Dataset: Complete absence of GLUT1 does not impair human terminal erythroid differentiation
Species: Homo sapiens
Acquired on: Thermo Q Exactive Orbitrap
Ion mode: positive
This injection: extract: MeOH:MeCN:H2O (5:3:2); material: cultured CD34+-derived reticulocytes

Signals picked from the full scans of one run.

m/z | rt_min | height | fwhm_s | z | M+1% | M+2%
393.3080 | 2.06 | 1.6e5 | 2 | 1 | 21 | -
179.0925 | 2.06 | 9.0e4 | 4 | - | - | -
298.3100 | 2.06 | 7.1e4 | 4 | 1 | 22 | -
375.2133 | 2.06 | 5.3e4 | 2 | - | - | -
73.0656 | 2.06 | 4.4e4 | 2 | - | - | -
482.3592 | 2.06 | 3.4e4 | 4 | - | - | -
372.3467 | 2.06 | 3.3e4 | 3 | - | - | -
341.2503 | 2.06 | 2.8e4 | 17 | - | - | -
305.1716 | 2.06 | 2.6e4 | 4 | - | - | -
263.1626 | 2.06 | 1.6e4 | 8 | - | - | -
578.2717 | 2.06 | 1.6e4 | 4 | - | - | -
284.3307 | 2.07 | 3.1e5 | 2 | 1 | 19 | -
437.1928 | 2.07 | 2.4e5 | 2 | 1 | 26 | -
432.2374 | 2.07 | 1.8e5 | 2 | - | - | -
413.0722 | 2.07 | 1.1e5 | 2 | 1 | 31 | -
339.1537 | 2.07 | 8.5e4 | 5 | 1 | 22 | -
460.2685 | 2.07 | 7.2e4 | 2 | - | - | -
373.0798 | 2.07 | 7.1e4 | 2 | - | - | -
453.1665 | 2.07 | 7.1e4 | 1 | - | - | -
315.1561 | 2.07 | 5.4e4 | 2 | - | - | -
235.1327 | 2.07 | 3.5e4 | 2 | - | - | -
436.1483 | 2.07 | 2.8e4 | 2 | - | - | -
135.0806 | 2.07 | 2.0e4 | 2 | - | - | -
305.2318 | 2.07 | 9.3e3 | 4 | - | - | -
331.3101 | 2.07 | 7.4e4 | 2 | 1 | 25 | -
151.1116 | 2.07 | 6.2e4 | 2 | - | - | -
297.2419 | 2.07 | 3.4e4 | 15 | - | - | -
416.3736 | 2.07 | 2.3e4 | 1 | - | - | -
172.1693 | 2.08 | 6.5e4 | 2 | - | - | -
440.4090 | 2.08 | 5.6e4 | 2 | - | - | -
327.3364 | 2.08 | 5.0e4 | 3 | - | - | -
271.1874 | 2.08 | 3.5e4 | 2 | - | - | -
342.3362 | 2.08 | 3.1e4 | 2 | - | - | -
382.2945 | 2.08 | 2.8e4 | 2 | - | - | -
321.1665 | 2.08 | 2.2e4 | 2 | - | - | -
304.2994 | 2.09 | 1.5e5 | 3 | 1 | 21 | -
251.1638 | 2.09 | 9.4e4 | 2 | - | - | -
380.3493 | 2.09 | 2.7e4 | 2 | - | - | -
330.2633 | 2.09 | 1.7e4 | 4 | - | - | -
404.2766 | 2.09 | 1.4e4 | 2 | - | - | -
179.1064 | 2.10 | 2.5e5 | 2 | - | - | -
314.3411 | 2.10 | 6.6e4 | 2 | - | - | -
279.1927 | 2.10 | 4.0e4 | 2 | - | - | -
326.3413 | 2.10 | 2.8e4 | 3 | - | - | -
312.2163 | 2.10 | 2.5e4 | 3 | - | - | -
355.2836 | 2.10 | 1.7e4 | 2 | - | - | -
201.1846 | 2.10 | 1.6e4 | 2 | - | - | -
425.3549 | 2.10 | 9.8e3 | 10 | - | - | -
256.2267 | 2.11 | 2.0e5 | 2 | - | - | -
278.2087 | 2.11 | 1.9e5 | 2 | - | - | -
431.3239 | 2.11 | 1.6e5 | 2 | 1 | 22 | -
374.3623 | 2.11 | 1.5e5 | 3 | 1 | 25 | -
764.5208 | 2.11 | 1.1e5 | 15 | 1 | 48 | -
335.2187 | 2.11 | 1.0e5 | 4 | 1 | 21 | -
796.6187 | 2.11 | 1.0e5 | 9 | 1 | 41 | 15
742.5365 | 2.11 | 8.9e4 | 24 | 1 | 39 | -
409.3418 | 2.11 | 8.2e4 | 2 | 1 | 39 | -
413.2866 | 2.11 | 7.4e4 | 2 | - | - | -
329.1490 | 2.11 | 6.2e4 | 2 | - | - | -
778.5338 | 2.11 | 6.2e4 | 3 | 1 | 55 | -
794.6013 | 2.11 | 5.4e4 | 3 | 1 | 48 | -
824.5786 | 2.11 | 5.1e4 | 3 | 1 | 47 | -
754.5337 | 2.11 | 4.8e4 | 3 | - | - | -
697.5241 | 2.11 | 4.7e4 | 3 | - | - | -
796.5813 | 2.11 | 4.5e4 | 4 | 1 | 39 | -
532.3730 | 2.11 | 4.2e4 | 2 | - | - | -
778.5717 | 2.11 | 4.1e4 | 23 | - | - | -
324.1622 | 2.11 | 4.1e4 | 5 | - | - | -
776.5551 | 2.11 | 4.0e4 | 16 | 1 | 65 | -
383.2581 | 2.11 | 3.4e4 | 4 | - | - | -
744.5514 | 2.11 | 3.2e4 | 60 | - | - | -
792.5869 | 2.11 | 3.1e4 | 3 | 1 | 69 | -
772.5224 | 2.11 | 2.9e4 | 13 | 1 | 57 | -
381.3288 | 2.11 | 2.5e4 | 15 | - | - | -
351.2137 | 2.11 | 2.2e4 | 3 | - | - | -
767.5754 | 2.11 | 2.1e4 | 10 | - | - | -
239.2002 | 2.11 | 2.1e4 | 3 | - | - | -
838.5077 | 2.11 | 2.0e4 | 7 | - | - | -
183.1742 | 2.11 | 2.0e4 | 6 | - | - | -
822.6342 | 2.11 | 1.9e4 | 8 | 1 | 72 | -
137.1324 | 2.11 | 1.9e4 | 3 | - | - | -
838.6318 | 2.11 | 1.8e4 | 5 | - | - | -
333.2031 | 2.11 | 1.7e4 | 10 | - | - | -
153.1273 | 2.11 | 1.7e4 | 3 | - | - | -
459.3286 | 2.11 | 1.4e4 | 4 | - | - | -
454.3732 | 2.11 | 1.4e4 | 4 | - | - | -
311.2205 | 2.11 | 1.2e4 | 4 | - | - | -
323.2551 | 2.11 | 1.2e4 | 5 | - | - | -
725.5555 | 2.11 | 3.2e5 | 2 | 1 | 41 | 15
149.0596 | 2.11 | 2.7e5 | 2 | - | - | -
205.1221 | 2.11 | 1.6e5 | 2 | - | - | -
723.5401 | 2.11 | 1.3e5 | 2 | 1 | 43 | -
601.3465 | 2.11 | 1.3e5 | 2 | 1 | 42 | -
546.3522 | 2.11 | 1.1e5 | 2 | 1 | 27 | -
768.5858 | 2.11 | 9.9e4 | 3 | 1 | 52 | -
828.5496 | 2.11 | 9.8e4 | 2 | 1 | 54 | -
830.5653 | 2.11 | 9.5e4 | 2 | 1 | 45 | 24
834.5968 | 2.11 | 7.4e4 | 2 | 1 | 48 | -
818.6007 | 2.11 | 6.9e4 | 3 | 1 | 72 | -
858.5812 | 2.11 | 6.6e4 | 2 | 1 | 57 | -
796.5214 | 2.11 | 6.4e4 | 3 | 1 | 48 | -
792.5494 | 2.11 | 5.5e4 | 3 | 1 | 63 | -
212.2006 | 2.11 | 5.1e4 | 2 | - | - | -
300.2892 | 2.11 | 3.9e4 | 2 | - | - | -
751.5718 | 2.11 | 3.9e4 | 2 | - | - | -
788.5540 | 2.11 | 3.6e4 | 2 | - | - | -
374.1407 | 2.11 | 3.4e4 | 2 | - | - | -
121.0646 | 2.11 | 3.0e4 | 3 | - | - | -
381.2426 | 2.11 | 2.9e4 | 2 | - | - | -
327.2708 | 2.11 | 2.5e4 | 15 | - | - | -
833.6491 | 2.11 | 2.5e4 | 2 | - | - | -
820.5213 | 2.11 | 2.4e4 | 3 | - | - | -
367.2632 | 2.11 | 2.3e4 | 2 | - | - | -
802.5330 | 2.11 | 2.3e4 | 2 | - | - | -
415.1674 | 2.11 | 2.2e4 | 2 | - | - | -
795.5703 | 2.11 | 2.1e4 | 12 | - | - | -
748.5254 | 2.11 | 2.1e4 | 22 | - | - | -
814.5694 | 2.11 | 2.0e4 | 3 | - | - | -
838.5549 | 2.11 | 1.8e4 | 3 | - | - | -
415.3025 | 2.11 | 1.6e4 | 5 | - | - | -
812.5424 | 2.11 | 1.6e4 | 2 | - | - | -
251.2001 | 2.11 | 1.4e4 | 3 | - | - | -
371.2764 | 2.11 | 1.4e4 | 4 | - | - | -
824.6486 | 2.11 | 1.4e4 | 6 | - | - | -
360.3619 | 2.12 | 2.8e5 | 3 | 1 | 28 | -
239.1275 | 2.12 | 1.7e5 | 2 | - | - | -
140.0681 | 2.12 | 5.2e4 | 3 | - | - | -
241.1406 | 2.12 | 3.7e4 | 2 | - | - | -
786.5031 | 2.12 | 3.6e4 | 8 | 1 | 40 | -
340.2467 | 2.12 | 2.6e4 | 2 | - | - | -
339.1327 | 2.12 | 2.1e4 | 5 | - | - | -
327.2504 | 2.12 | 1.0e4 | 6 | - | - | -
289.1768 | 2.12 | 8.4e3 | 3 | - | - | -
277.1794 | 2.13 | 2.5e5 | 2 | - | - | -
299.0613 | 2.13 | 2.4e5 | 2 | - | - | -
282.0501 | 2.13 | 1.6e5 | 2 | - | - | -
430.3892 | 2.13 | 1.4e5 | 3 | 1 | 29 | -
283.0474 | 2.13 | 1.3e5 | 2 | - | - | -
221.1170 | 2.13 | 1.2e5 | 2 | - | - | -
207.0320 | 2.13 | 1.1e5 | 2 | - | - | -
248.0585 | 2.13 | 1.0e5 | 2 | - | - | -
337.1038 | 2.13 | 1.0e5 | 1 | - | - | -
122.0714 | 2.13 | 9.1e4 | 5 | - | - | -
307.1875 | 2.13 | 8.9e4 | 2 | - | - | -
337.2343 | 2.13 | 8.3e4 | 3 | - | - | -
315.0924 | 2.13 | 7.5e4 | 1 | - | - | -
300.0602 | 2.13 | 4.7e4 | 1 | - | - | -
76.0401 | 2.13 | 4.4e4 | 3 | - | - | -
136.0869 | 2.13 | 4.2e4 | 5 | - | - | -
147.0439 | 2.13 | 4.0e4 | 2 | - | - | -
269.1281 | 2.13 | 3.7e4 | 3 | - | - | -
526.2922 | 2.13 | 3.1e4 | 3 | - | - | -
285.2053 | 2.13 | 3.1e4 | 3 | - | - | -
302.2321 | 2.13 | 3.1e4 | 3 | - | - | -
124.0507 | 2.13 | 2.9e4 | 5 | - | - | -
361.2343 | 2.13 | 2.6e4 | 2 | - | - | -
134.0712 | 2.13 | 1.6e4 | 4 | - | - | -
623.3287 | 2.13 | 1.5e4 | 3 | - | - | -
160.0742 | 2.13 | 1.3e4 | 4 | - | - | -
369.3833 | 2.13 | 1.3e4 | 6 | - | - | -
408.3312 | 2.13 | 1.1e4 | 3 | - | - | -
129.0659 | 2.13 | 9.3e3 | 4 | - | - | -
140.0817 | 2.14 | 3.2e5 | 3 | 1 | 6 | -
81.0454 | 2.14 | 2.9e5 | 3 | 1 | 5 | -
100.0636 | 2.14 | 2.5e5 | 3 | - | - | -
323.1589 | 2.14 | 2.4e5 | 6 | - | - | -
99.0558 | 2.14 | 2.1e5 | 3 | - | - | -
72.0690 | 2.14 | 1.8e5 | 2 | - | - | -
376.3051 | 2.14 | 8.4e4 | 2 | - | - | -
98.0718 | 2.14 | 6.9e4 | 3 | - | - | -
420.3312 | 2.14 | 6.5e4 | 2 | - | - | -
191.1792 | 2.14 | 5.9e4 | 2 | - | - | -
170.0962 | 2.14 | 5.5e4 | 2 | - | - | -
252.1197 | 2.14 | 5.1e4 | 2 | - | - | -
97.0765 | 2.14 | 4.8e4 | 5 | - | - | -
123.0791 | 2.14 | 4.6e4 | 5 | - | - | -
71.0612 | 2.14 | 4.1e4 | 3 | - | - | -
82.0532 | 2.14 | 3.7e4 | 3 | - | - | -
135.1168 | 2.14 | 3.6e4 | 2 | - | - | -
332.2789 | 2.14 | 3.4e4 | 2 | - | - | -
284.2944 | 2.14 | 3.3e4 | 3 | - | - | -
68.0503 | 2.14 | 3.1e4 | 5 | - | - | -
96.0561 | 2.14 | 2.8e4 | 5 | - | - | -
72.0452 | 2.14 | 2.6e4 | 3 | - | - | -
120.0558 | 2.14 | 2.4e4 | 5 | - | - | -
213.1846 | 2.14 | 2.3e4 | 3 | - | - | -
342.3725 | 2.14 | 2.1e4 | 3 | - | - | -
449.3619 | 2.14 | 2.0e4 | 3 | - | - | -
155.1290 | 2.14 | 1.9e4 | 5 | - | - | -
96.0687 | 2.14 | 1.7e4 | 5 | - | - | -
197.1031 | 2.14 | 1.4e4 | 4 | - | - | -
112.0509 | 2.14 | 1.4e4 | 5 | - | - | -
175.0978 | 2.14 | 1.3e4 | 4 | - | - | -
150.1025 | 2.14 | 1.2e4 | 4 | - | - | -
75.0561 | 2.14 | 1.2e4 | 4 | - | - | -
111.0556 | 2.14 | 1.2e4 | 5 | - | - | -
369.2605 | 2.14 | 1.1e4 | 4 | - | - | -
341.2667 | 2.14 | 1.1e4 | 5 | - | - | -
85.0767 | 2.14 | 2.0e5 | 6 | - | - | -
179.0925 | 2.14 | 1.7e5 | 5 | 1 | 8 | -
381.2593 | 2.14 | 1.4e5 | 7 | 1 | 17 | -
339.2501 | 2.14 | 8.8e4 | 4 | - | - | -
111.0920 | 2.14 | 7.8e4 | 5 | - | - | -
163.0977 | 2.14 | 7.2e4 | 3 | - | - | -
126.1027 | 2.14 | 7.2e4 | 3 | - | - | -
87.0923 | 2.14 | 6.0e4 | 5 | - | - | -
110.0716 | 2.14 | 5.3e4 | 5 | - | - | -
425.2866 | 2.14 | 4.7e4 | 2 | - | - | -
95.0609 | 2.14 | 4.2e4 | 5 | - | - | -
137.0821 | 2.14 | 3.8e4 | 5 | - | - | -
138.0661 | 2.14 | 3.3e4 | 3 | - | - | -
128.1183 | 2.14 | 3.3e4 | 5 | - | - | -
109.0764 | 2.14 | 2.9e4 | 5 | - | - | -
404.3365 | 2.14 | 2.8e4 | 2 | - | - | -
153.1133 | 2.14 | 2.7e4 | 6 | - | - | -
197.1898 | 2.14 | 1.6e4 | 6 | - | - | -
84.0563 | 2.14 | 1.5e4 | 4 | - | - | -
149.0821 | 2.14 | 1.4e4 | 4 | - | - | -
125.1074 | 2.14 | 1.1e4 | 4 | - | - | -
195.1014 | 2.15 | 2.5e5 | 2 | - | - | -
167.0702 | 2.15 | 1.2e5 | 2 | - | - | -
354.1910 | 2.15 | 5.7e4 | 2 | - | - | -
193.1222 | 2.15 | 3.7e4 | 3 | - | - | -
533.4306 | 2.15 | 2.6e4 | 3 | - | - | -
237.1846 | 2.15 | 2.1e4 | 10 | - | - | -
301.1542 | 2.15 | 2.0e4 | 3 | - | - | -
487.0911 | 2.16 | 1.6e5 | 3 | 1 | 38 | 25
447.0986 | 2.16 | 1.1e5 | 3 | 1 | 32 | -
357.2782 | 2.16 | 7.5e4 | 2 | - | - | -
465.1094 | 2.16 | 6.9e4 | 2 | - | - | -
429.0882 | 2.16 | 6.6e4 | 3 | 1 | 35 | -
510.1672 | 2.16 | 6.2e4 | 3 | 1 | 47 | 26
400.3780 | 2.16 | 3.2e4 | 3 | - | - | -
391.1461 | 2.16 | 2.8e4 | 4 | - | - | -
225.0426 | 2.16 | 1.8e4 | 4 | - | - | -
503.0648 | 2.16 | 1.7e4 | 2 | - | - | -
233.1539 | 2.16 | 1.4e4 | 4 | - | - | -
424.3623 | 2.16 | 1.3e4 | 3 | - | - | -
429.3183 | 2.16 | 1.2e4 | 4 | - | - | -
725.5276 | 2.16 | 6.8e3 | 4 | - | - | -
320.1674 | 2.17 | 9.3e4 | 2 | - | - | -
281.1743 | 2.17 | 6.6e4 | 2 | - | - | -
327.2137 | 2.17 | 5.2e4 | 7 | 1 | 18 | -
264.2682 | 2.17 | 3.3e4 | 15 | 1 | 23 | -
281.1646 | 2.17 | 3.0e4 | 3 | - | - | -
381.1175 | 2.17 | 1.6e4 | 6 | - | - | -
527.4021 | 2.17 | 1.3e4 | 2 | - | - | -
385.2918 | 2.17 | 1.3e4 | 5 | - | - | -
305.2448 | 2.17 | 1.3e4 | 26 | - | - | -
213.1461 | 2.17 | 1.2e4 | 14 | - | - | -
564.3583 | 2.17 | 1.1e4 | 14 | - | - | -
291.1927 | 2.17 | 1.1e4 | 5 | - | - | -
325.2347 | 2.17 | 9.9e3 | 4 | - | - | -
211.2054 | 2.17 | 9.7e3 | 5 | - | - | -
468.3889 | 2.17 | 9.1e3 | 4 | - | - | -
473.3442 | 2.17 | 9.0e3 | 2 | - | - | -
502.2920 | 2.18 | 2.2e5 | 3 | 1 | 25 | -
524.2741 | 2.18 | 6.2e4 | 3 | - | - | -
492.4041 | 2.18 | 5.8e4 | 3 | 1 | 31 | -
547.4827 | 2.18 | 4.2e4 | 3 | - | - | -
227.2002 | 2.18 | 2.0e4 | 5 | - | - | -
138.1025 | 2.18 | 1.8e4 | 5 | - | - | -
186.1850 | 2.18 | 1.7e4 | 3 | - | - | -
362.2451 | 2.18 | 1.5e4 | 10 | - | - | -
321.2033 | 2.18 | 1.1e4 | 3 | - | - | -
476.3061 | 2.18 | 9.9e3 | 5 | - | - | -
214.1127 | 2.18 | 8.5e3 | 5 | - | - | -
773.6234 | 2.18 | 6.5e3 | 3 | - | - | -
255.2314 | 2.19 | 4.3e4 | 3 | - | - | -
319.2241 | 2.19 | 3.0e4 | 10 | - | - | -
237.2210 | 2.19 | 2.6e4 | 3 | - | - | -
312.3619 | 2.19 | 2.2e4 | 4 | - | - | -
520.3322 | 2.19 | 1.1e4 | 17 | - | - | -
298.3464 | 2.19 | 7.7e3 | 3 | - | - | -
403.7396 | 2.19 | 6.4e3 | 2 | - | - | -
402.2374 | 2.20 | 9.6e4 | 16 | - | - | -
73.0656 | 2.20 | 7.9e4 | 2 | - | - | -
359.3415 | 2.20 | 3.2e4 | 4 | - | - | -
424.2192 | 2.20 | 2.4e4 | 16 | - | - | -
127.1118 | 2.20 | 2.3e4 | 2 | - | - | -
111.1172 | 2.20 | 1.8e4 | 4 | - | - | -
342.2776 | 2.20 | 1.8e4 | 22 | - | - | -
419.2877 | 2.20 | 1.7e4 | 3 | - | - | -
684.2017 | 2.20 | 1.4e4 | 11 | 1 | 60 | 51
370.3674 | 2.20 | 1.1e4 | 3 | - | - | -
342.2997 | 2.20 | 1.1e4 | 4 | - | - | -
505.3883 | 2.20 | 9.6e3 | 2 | - | - | -
339.3364 | 2.20 | 9.4e3 | 3 | - | - | -
199.0939 | 2.20 | 9.1e3 | 4 | - | - | -
393.2977 | 2.20 | 8.9e3 | 4 | - | - | -
379.2474 | 2.20 | 8.1e3 | 3 | - | - | -
623.3545 | 2.21 | 1.1e5 | 2 | - | - | -
293.2083 | 2.21 | 6.0e4 | 3 | - | - | -
253.2158 | 2.21 | 3.1e4 | 3 | - | - | -
271.2263 | 2.21 | 2.9e4 | 3 | - | - | -
452.2763 | 2.21 | 1.3e4 | 5 | - | - | -
507.8670 | 2.21 | 1.0e4 | 2 | - | - | -
414.2693 | 2.21 | 8.4e3 | 3 | - | - | -
221.1534 | 2.21 | 9.6e4 | 2 | - | - | -
266.2111 | 2.21 | 9.4e4 | 2 | - | - | -
165.0909 | 2.21 | 8.0e4 | 2 | - | - | -
529.4720 | 2.21 | 5.6e4 | 4 | 1 | 34 | -
426.3419 | 2.21 | 2.6e4 | 2 | - | - | -
470.3683 | 2.21 | 2.3e4 | 3 | - | - | -
226.2162 | 2.21 | 1.3e4 | 18 | - | - | -
267.1716 | 2.22 | 2.9e5 | 2 | - | - | -
289.1534 | 2.22 | 1.8e5 | 2 | - | - | -
459.3550 | 2.22 | 1.6e5 | 2 | - | - | -
235.1690 | 2.22 | 9.0e4 | 2 | - | - | -
437.3732 | 2.22 | 9.0e4 | 2 | 1 | 31 | -
198.1850 | 2.22 | 9.0e4 | 2 | 2 | 22 | -
365.2657 | 2.22 | 8.8e4 | 2 | - | - | -
417.3445 | 2.22 | 8.2e4 | 2 | - | - | -
219.2105 | 2.22 | 7.6e4 | 3 | 1 | 17 | -
98.9847 | 2.22 | 6.5e4 | 2 | - | - | -
312.3256 | 2.22 | 6.3e4 | 3 | 1 | 23 | -
211.1091 | 2.22 | 6.1e4 | 2 | - | - | -
360.3102 | 2.22 | 5.1e4 | 2 | - | - | -
536.4151 | 2.22 | 4.2e4 | 2 | - | - | -
541.3704 | 2.22 | 2.8e4 | 2 | - | - | -
387.2710 | 2.22 | 2.7e4 | 2 | - | - | -
163.1479 | 2.22 | 2.3e4 | 3 | - | - | -
382.3158 | 2.22 | 2.0e4 | 2 | - | - | -
203.1429 | 2.22 | 1.8e4 | 6 | - | - | -
195.1225 | 2.22 | 1.7e4 | 2 | - | - | -
121.1013 | 2.22 | 9.3e3 | 3 | - | - | -
448.3625 | 2.23 | 1.3e5 | 2 | 1 | 24 | -
409.2918 | 2.23 | 1.0e5 | 3 | 1 | 29 | -
404.3364 | 2.23 | 9.3e4 | 3 | 1 | 21 | -
453.3179 | 2.23 | 9.0e4 | 2 | 1 | 27 | -
492.3886 | 2.23 | 8.5e4 | 2 | 1 | 30 | -
497.3441 | 2.23 | 6.1e4 | 2 | 1 | 29 | -
335.2187 | 2.23 | 5.2e4 | 3 | - | - | -
432.3677 | 2.23 | 4.4e4 | 2 | - | - | -
476.3937 | 2.23 | 3.1e4 | 2 | - | - | -
151.0966 | 2.23 | 3.1e4 | 3 | - | - | -
255.1926 | 2.23 | 2.5e4 | 1 | - | - | -
528.3077 | 2.23 | 2.5e4 | 3 | - | - | -
330.2633 | 2.23 | 1.8e4 | 3 | - | - | -
281.0506 | 2.24 | 3.3e5 | 2 | - | - | -
167.0553 | 2.24 | 3.1e5 | 2 | - | - | -
299.0786 | 2.24 | 2.5e5 | 2 | 1 | 14 | -
224.0629 | 2.24 | 2.5e5 | 2 | - | - | -
85.0767 | 2.24 | 2.2e5 | 4 | - | - | -
355.0693 | 2.24 | 2.0e5 | 2 | 1 | 27 | 16
248.0585 | 2.24 | 9.2e4 | 2 | - | - | -
207.0321 | 2.24 | 8.5e4 | 2 | - | - | -
150.0444 | 2.24 | 8.4e4 | 2 | - | - | -
87.0923 | 2.24 | 6.6e4 | 3 | - | - | -
163.0752 | 2.24 | 6.6e4 | 2 | - | - | -
191.0707 | 2.24 | 6.0e4 | 2 | - | - | -
98.0718 | 2.24 | 5.8e4 | 4 | - | - | -
282.0503 | 2.24 | 5.6e4 | 2 | - | - | -
299.0613 | 2.24 | 5.5e4 | 2 | - | - | -
151.0416 | 2.24 | 5.4e4 | 2 | - | - | -
174.0399 | 2.24 | 4.4e4 | 2 | - | - | -
295.2262 | 2.24 | 4.0e4 | 4 | - | - | -
317.2082 | 2.24 | 3.6e4 | 4 | - | - | -
283.0471 | 2.24 | 3.4e4 | 2 | - | - | -
168.0549 | 2.24 | 3.1e4 | 2 | - | - | -
277.2157 | 2.24 | 1.7e4 | 4 | - | - | -
90.5075 | 2.24 | 1.0e4 | 8 | - | - | -
81.0454 | 2.25 | 3.1e5 | 3 | 1 | 7 | -
100.0636 | 2.25 | 2.9e5 | 3 | - | - | -
179.0925 | 2.25 | 2.1e5 | 2 | - | - | -
140.0817 | 2.25 | 2.0e5 | 3 | - | - | -
99.0558 | 2.25 | 2.0e5 | 3 | - | - | -
72.0690 | 2.25 | 1.9e5 | 3 | - | - | -
427.0670 | 2.25 | 1.8e5 | 2 | 1 | 29 | 22
434.1689 | 2.25 | 1.7e5 | 2 | 1 | 32 | 16
530.2870 | 2.25 | 1.2e5 | 2 | 1 | 28 | -
322.0771 | 2.25 | 1.2e5 | 2 | - | - | -
406.1376 | 2.25 | 1.1e5 | 2 | - | - | -
365.1354 | 2.25 | 1.1e5 | 2 | 1 | 24 | -
111.0920 | 2.25 | 8.3e4 | 4 | - | - | -
122.0714 | 2.25 | 7.6e4 | 4 | - | - | -
335.1247 | 2.25 | 7.4e4 | 2 | - | - | -
163.0976 | 2.25 | 7.1e4 | 3 | - | - | -
123.0792 | 2.25 | 6.9e4 | 3 | - | - | -
313.1428 | 2.25 | 6.7e4 | 2 | - | - | -
110.0716 | 2.25 | 5.2e4 | 4 | - | - | -
82.0532 | 2.25 | 5.1e4 | 3 | - | - | -
469.0517 | 2.25 | 5.0e4 | 2 | - | - | -
137.0821 | 2.25 | 4.3e4 | 2 | - | - | -
552.2688 | 2.25 | 3.6e4 | 2 | - | - | -
124.0507 | 2.25 | 3.1e4 | 4 | - | - | -
138.0661 | 2.25 | 2.9e4 | 3 | - | - | -
68.0503 | 2.25 | 2.9e4 | 8 | - | - | -
120.0558 | 2.25 | 2.7e4 | 9 | - | - | -
153.1133 | 2.25 | 2.6e4 | 4 | - | - | -
193.1585 | 2.25 | 2.5e4 | 6 | - | - | -
471.0486 | 2.25 | 2.4e4 | 2 | - | - | -
71.0612 | 2.25 | 2.4e4 | 3 | - | - | -
116.1436 | 2.25 | 2.1e4 | 13 | - | - | -
147.0663 | 2.25 | 1.7e4 | 3 | - | - | -
197.1031 | 2.25 | 1.6e4 | 9 | - | - | -
644.4565 | 2.25 | 1.5e4 | 2 | - | - | -
388.2106 | 2.25 | 1.4e4 | 2 | - | - | -
241.2158 | 2.25 | 1.4e4 | 4 | - | - | -
150.1025 | 2.25 | 1.3e4 | 3 | - | - | -
